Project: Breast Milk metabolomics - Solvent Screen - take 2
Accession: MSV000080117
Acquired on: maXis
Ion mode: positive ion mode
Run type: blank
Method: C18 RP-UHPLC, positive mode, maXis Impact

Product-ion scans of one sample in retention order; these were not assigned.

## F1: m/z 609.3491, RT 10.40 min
101.075:5 105.947:5 117.089:4 124.087:8 125.070:5 166.039:6 178.129:5 208.109:5 215.136:5 263.163:5 283.293:5 293.298:5 310.313:12 313.187:4 323.307:4 324.294:13 341.288:5 406.845:4 606.979:5 607.331:18 607.582:4 609.346:100

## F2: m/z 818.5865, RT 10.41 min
99.082:13 133.097:12 157.125:100 160.149:11 175.138:28 177.121:24 200.137:13 206.149:20 215.167:28 233.184:14 267.106:13 291.231:14 298.750:10 354.236:12 354.263:11 411.279:14 429.288:13 469.301:10 586.405:15 778.537:11 797.571:22 798.600:10

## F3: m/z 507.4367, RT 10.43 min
53.967:5 82.990:7 84.103:6 100.116:5 225.233:6 226.223:12 227.230:5 253.268:20 254.251:81 255.256:8 271.282:22 272.287:5 281.302:20 282.285:100 283.186:7 283.286:8 299.309:18 310.309:10 356.361:5 400.244:5 492.505:6 504.294:5

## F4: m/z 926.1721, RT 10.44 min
87.046:48 99.081:13 117.115:9 145.086:9 157.120:14 159.144:12 175.135:19 200.124:15 203.131:53 229.145:15 233.181:15 258.163:14 261.175:20 262.172:10 284.714:14 291.223:9 319.215:16 349.262:11 417.252:10 922.019:100 923.026:41 924.025:16

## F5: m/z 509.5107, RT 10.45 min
82.990:4 121.957:5 156.199:4 226.219:7 243.243:5 253.265:10 254.253:100 255.255:19 271.278:14 272.282:5 281.298:20 282.284:77 283.283:15 284.293:7 299.313:13 300.320:4 310.312:12 327.348:5 469.383:5 492.536:5 509.515:4

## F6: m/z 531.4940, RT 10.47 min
84.047:8 190.914:8 209.197:8 238.162:5 241.125:7 252.879:6 272.917:9 302.151:6 309.913:6 321.245:6 341.137:8 362.993:6 367.381:9 426.812:7 431.243:6 436.834:8 441.312:9 485.222:7 528.569:6 528.733:6 529.408:13 531.494:100

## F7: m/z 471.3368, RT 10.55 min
87.045:10 116.050:7 133.088:9 135.012:8 155.087:8 182.142:10 185.108:11 196.138:11 241.969:7 293.015:8 322.240:10 336.096:8 357.315:8 371.247:9 375.203:7 378.127:8 425.282:7 427.271:7 429.276:7 436.519:7 450.868:8 471.335:100

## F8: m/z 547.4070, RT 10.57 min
119.085:7 130.824:6 148.078:7 151.081:7 193.017:75 194.017:8 211.022:6 215.019:6 298.358:6 305.144:100 306.151:17 323.153:10 324.145:6 325.123:7 392.125:6 423.149:6 490.077:6 507.279:6 513.252:6 545.354:6 545.408:7 545.503:6

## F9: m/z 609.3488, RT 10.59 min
87.043:4 111.121:4 173.040:4 207.107:6 213.112:4 261.142:4 261.174:5 269.004:5 283.156:5 308.306:4 339.161:6 341.314:4 364.252:4 402.180:4 417.258:4 420.813:4 442.311:4 585.770:5 588.391:5 588.897:6 607.334:22 609.347:100

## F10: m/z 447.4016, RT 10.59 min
82.991:15 87.045:10 166.113:9 227.135:8 258.115:9 297.175:8 299.180:9 310.267:10 313.173:8 325.044:11 327.171:9 333.274:9 336.884:11 341.208:16 343.212:9 353.242:10 357.184:10 376.178:11 397.818:9 399.236:30 445.245:100 445.331:10

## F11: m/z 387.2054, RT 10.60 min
125.064:12 125.139:10 163.093:14 165.118:10 184.894:11 267.018:11 276.797:14 284.154:9 296.336:15 299.059:10 312.312:13 324.331:9 329.172:14 329.818:13 330.171:11 341.197:57 342.199:16 345.255:12 351.805:10 385.259:46 385.303:19 387.205:100

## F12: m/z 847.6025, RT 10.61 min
87.044:23 99.083:14 102.099:16 115.076:16 117.093:16 157.126:100 175.141:28 177.124:30 206.141:31 215.167:25 222.864:15 233.179:28 245.193:15 389.288:15 411.283:19 457.376:16 598.259:18 624.472:15 780.964:16 808.013:20 823.524:19 845.580:17
